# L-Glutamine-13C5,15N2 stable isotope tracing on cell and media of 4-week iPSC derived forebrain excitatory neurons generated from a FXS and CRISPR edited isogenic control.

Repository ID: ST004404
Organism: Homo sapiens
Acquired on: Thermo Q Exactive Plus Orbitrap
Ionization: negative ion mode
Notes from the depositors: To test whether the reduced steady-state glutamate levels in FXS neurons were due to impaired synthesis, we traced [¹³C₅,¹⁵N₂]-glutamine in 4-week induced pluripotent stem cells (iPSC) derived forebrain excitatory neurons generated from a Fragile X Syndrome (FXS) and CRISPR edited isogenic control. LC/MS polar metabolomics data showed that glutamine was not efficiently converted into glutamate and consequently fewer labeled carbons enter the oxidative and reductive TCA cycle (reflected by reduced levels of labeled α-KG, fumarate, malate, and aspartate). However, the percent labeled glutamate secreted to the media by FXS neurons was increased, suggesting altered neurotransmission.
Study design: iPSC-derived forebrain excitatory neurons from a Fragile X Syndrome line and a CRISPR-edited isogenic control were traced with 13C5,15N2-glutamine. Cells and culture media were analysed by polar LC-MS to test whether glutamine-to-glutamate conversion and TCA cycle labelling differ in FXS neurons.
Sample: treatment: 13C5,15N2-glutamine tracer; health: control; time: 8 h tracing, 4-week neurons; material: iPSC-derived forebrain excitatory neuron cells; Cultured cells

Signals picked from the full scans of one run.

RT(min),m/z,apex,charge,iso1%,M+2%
7.36,406.903,1.2e5,-,-,-
7.36,194.083,1.1e5,-,-,-
7.36,292.140,1.1e5,-,-,-
7.36,166.834,1.1e5,-,-,-
7.36,379.083,1.1e5,-,-,-
7.36,116.003,1.0e5,-,-,-
7.36,148.863,1.0e5,-,-,-
7.36,254.939,1.0e5,-,-,-
7.36,146.045,1.0e5,-,-,-
7.36,249.062,9.6e4,-,-,-
7.36,430.066,8.7e4,-,-,-
7.36,234.931,8.7e4,-,-,-
7.36,329.153,8.5e4,-,-,-
7.36,349.007,8.1e4,-,-,-
7.36,228.064,7.4e4,-,-,-
7.36,384.038,6.5e4,-,-,-
7.36,152.001,6.5e4,-,-,-
7.36,270.899,5.7e4,-,-,-
7.37,295.050,1.8e5,1,34,46
7.37,346.891,1.5e5,-,-,-
7.37,363.023,1.3e5,1,10,-
7.37,462.056,1.0e5,1,10,-
7.37,259.921,9.8e4,-,-,-
7.37,277.932,7.9e4,-,-,-
7.37,314.126,7.7e4,-,-,-
7.37,378.097,7.3e4,-,-,-
7.37,248.018,6.2e4,-,-,-
7.37,335.902,6.0e4,-,-,-
7.39,246.057,3.5e5,-,-,-
7.39,294.994,3.3e5,-,-,-
7.39,232.083,3.3e5,1,12,-
7.39,284.049,3.3e5,-,-,-
7.39,207.068,3.2e5,-,-,-
7.39,202.072,2.9e5,-,-,-
7.39,262.093,2.8e5,1,10,-
7.39,144.869,2.7e5,-,-,-
7.39,163.039,2.6e5,-,-,-
7.39,214.048,2.6e5,-,-,-
7.39,220.082,2.4e5,-,-,-
7.39,152.883,2.3e5,-,-,-
7.39,154.061,2.3e5,-,-,-
7.39,233.924,2.2e5,-,-,-
7.39,390.982,2.1e5,1,12,-
7.39,146.866,2.0e5,-,-,-
7.39,268.801,1.7e5,-,-,-
7.39,310.902,1.7e5,1,14,-
7.39,303.049,1.5e5,-,-,-
7.39,234.921,1.4e5,-,-,-
7.39,257.925,1.2e5,-,-,-
7.39,270.798,1.1e5,-,-,-
7.39,422.070,1.0e5,-,-,-
7.39,306.100,9.5e4,-,-,-
7.39,250.007,9.0e4,-,-,-
7.39,292.892,8.7e4,-,-,-
7.39,108.901,8.6e4,-,-,-
7.39,266.804,8.6e4,-,-,-
7.39,192.087,8.5e4,-,-,-
7.39,275.935,8.3e4,-,-,-
7.39,212.928,8.0e4,-,-,-
7.39,70.026,7.8e4,-,-,-
7.39,154.880,7.5e4,-,-,-
7.39,386.094,7.5e4,-,-,-
7.39,152.071,6.9e4,-,-,-
7.39,383.081,6.2e4,-,-,-
7.39,384.078,2.4e5,-,-,-
7.39,372.971,1.4e5,-,-,-
7.39,268.902,9.8e4,-,-,-
7.39,379.136,7.2e4,-,-,-
7.39,293.997,6.8e4,-,-,-
7.41,158.081,4.5e5,-,-,-
7.41,147.029,4.4e5,-,-,-
7.41,251.004,2.7e5,-,-,-
7.41,214.073,2.6e5,-,-,-
7.41,184.062,2.5e5,-,-,-
7.41,105.018,2.2e5,-,-,-
7.41,212.094,2.1e5,-,-,-
7.41,225.089,2.1e5,-,-,-
7.41,132.867,2.0e5,-,-,-
7.41,164.046,1.9e5,-,-,-
7.41,228.089,1.7e5,-,-,-
7.41,138.030,1.7e5,-,-,-
7.41,156.056,1.6e5,-,-,-
7.41,174.067,1.5e5,-,-,-
7.41,338.051,1.5e5,1,14,41
7.41,239.105,1.5e5,-,-,-
7.41,188.093,1.5e5,-,-,-
7.41,339.033,1.4e5,-,-,-
7.41,248.054,1.3e5,-,-,-
7.41,243.100,1.3e5,-,-,-
7.41,188.057,1.3e5,-,-,-
7.41,162.077,1.2e5,-,-,-
7.41,242.104,1.1e5,-,-,-
7.41,229.084,1.1e5,-,-,-
7.41,241.084,9.8e4,-,-,-
7.41,201.801,9.8e4,-,-,-
7.41,223.074,9.1e4,-,-,-
7.41,269.116,8.7e4,-,-,-
7.41,267.100,8.5e4,-,-,-
7.41,257.116,7.0e4,-,-,-
7.41,246.100,6.3e4,-,-,-
7.43,220.049,1.9e5,-,-,-
7.43,134.048,1.5e5,-,-,-
7.43,187.097,9.0e4,-,-,-
7.43,197.093,6.1e4,-,-,-
7.44,381.085,2.4e5,1,10,-
7.44,391.033,1.8e5,1,18,-
7.44,361.007,1.8e5,1,10,-
7.44,480.117,1.5e5,1,15,-
7.44,453.981,6.6e4,-,-,-
7.44,380.089,6.2e4,-,-,-
7.46,383.047,2.4e5,-,-,-
7.46,396.021,2.2e5,1,14,71
7.46,169.833,1.3e5,-,-,-
7.46,339.066,1.2e5,-,-,-
7.46,206.082,9.4e4,-,-,-
7.46,167.836,8.8e4,-,-,-
7.46,82.945,7.4e4,-,-,-
7.46,320.008,6.8e4,-,-,-
7.46,474.148,5.7e4,-,-,-
7.48,102.018,1.0e5,-,-,-
7.48,494.114,9.8e4,-,-,-
7.49,475.057,9.1e4,1,19,-
7.49,368.124,7.3e4,-,-,-
7.50,87.007,4.2e5,-,-,-
7.50,319.007,4.0e5,-,-,-
7.50,369.121,3.0e5,1,22,-
7.50,378.073,2.8e5,-,-,-
7.50,282.120,2.8e5,1,8,-
7.50,321.004,1.4e5,-,-,-
7.50,641.157,1.1e5,1,27,-
7.50,354.037,7.7e4,-,-,-
7.50,518.203,7.6e4,1,22,-
7.50,491.192,6.5e4,-,-,-
7.50,571.218,5.8e4,-,-,-
7.51,340.060,3.1e5,-,-,-
7.51,563.232,6.8e4,1,19,-
7.53,583.198,4.4e5,1,21,-
7.53,323.079,3.7e5,1,16,-
7.53,470.170,2.6e5,1,27,-
7.53,569.201,1.2e5,1,28,-
7.53,318.010,1.2e5,-,-,-
7.53,322.083,1.2e5,-,-,-
7.53,133.065,1.1e5,-,-,-
7.53,84.044,1.0e5,-,-,-
7.53,126.055,9.0e4,-,-,-
7.53,255.822,7.6e4,-,-,-
7.53,151.039,6.9e4,-,-,-
7.53,176.082,5.9e4,-,-,-
7.53,257.819,8.0e4,-,-,-
7.53,469.173,6.3e4,-,-,-
7.55,136.051,4.7e5,-,-,-
7.55,116.034,4.5e5,-,-,-
7.55,218.067,2.5e5,-,-,-
7.55,137.035,2.2e5,-,-,-
7.55,119.024,1.9e5,-,-,-
7.55,215.010,1.8e5,-,-,-
7.55,210.078,1.6e5,-,-,-
7.55,98.060,1.5e5,-,-,-
7.55,134.071,1.4e5,-,-,-
7.55,119.060,1.2e5,-,-,-
7.55,158.046,1.1e5,-,-,-
7.55,120.019,1.1e5,-,-,-
7.55,127.050,1.0e5,-,-,-
7.55,226.073,9.1e4,-,-,-
7.55,185.111,8.9e4,-,-,-
7.55,164.082,8.6e4,-,-,-
7.55,223.073,7.7e4,-,-,-
7.55,158.071,7.7e4,-,-,-
7.55,199.062,7.1e4,-,-,-
7.55,74.992,7.1e4,-,-,-
7.55,141.066,6.0e4,-,-,-
7.55,559.133,5.9e4,-,-,-
7.55,568.205,5.6e4,-,-,-
7.56,425.064,1.2e5,1,33,-
7.56,303.921,1.0e5,-,-,-
7.56,424.163,9.6e4,-,-,-
7.56,305.918,6.5e4,-,-,-
7.56,341.895,5.9e4,-,-,-
7.58,233.043,2.3e5,-,-,-
7.58,217.018,1.7e5,-,-,-
7.58,72.008,1.2e5,-,-,-
7.58,246.062,1.2e5,-,-,-
7.58,275.000,1.1e5,-,-,-
7.58,123.019,9.8e4,-,-,-
7.58,196.063,9.5e4,-,-,-
7.58,345.080,8.6e4,-,-,-
7.58,247.023,7.7e4,-,-,-
7.58,636.230,7.2e4,-,-,-
7.58,283.112,6.5e4,-,-,-
7.58,339.898,6.2e4,-,-,-
7.58,165.074,6.2e4,-,-,-
7.58,656.203,5.7e4,-,-,-
7.58,413.077,5.6e4,-,-,-
7.58,267.100,5.6e4,-,-,-
7.58,302.086,4.1e5,1,15,-
7.58,403.083,8.9e4,-,-,-
7.58,255.100,7.1e4,-,-,-
7.60,157.086,1.7e5,-,-,-
7.60,171.102,1.6e5,-,-,-
7.60,108.044,1.1e5,-,-,-
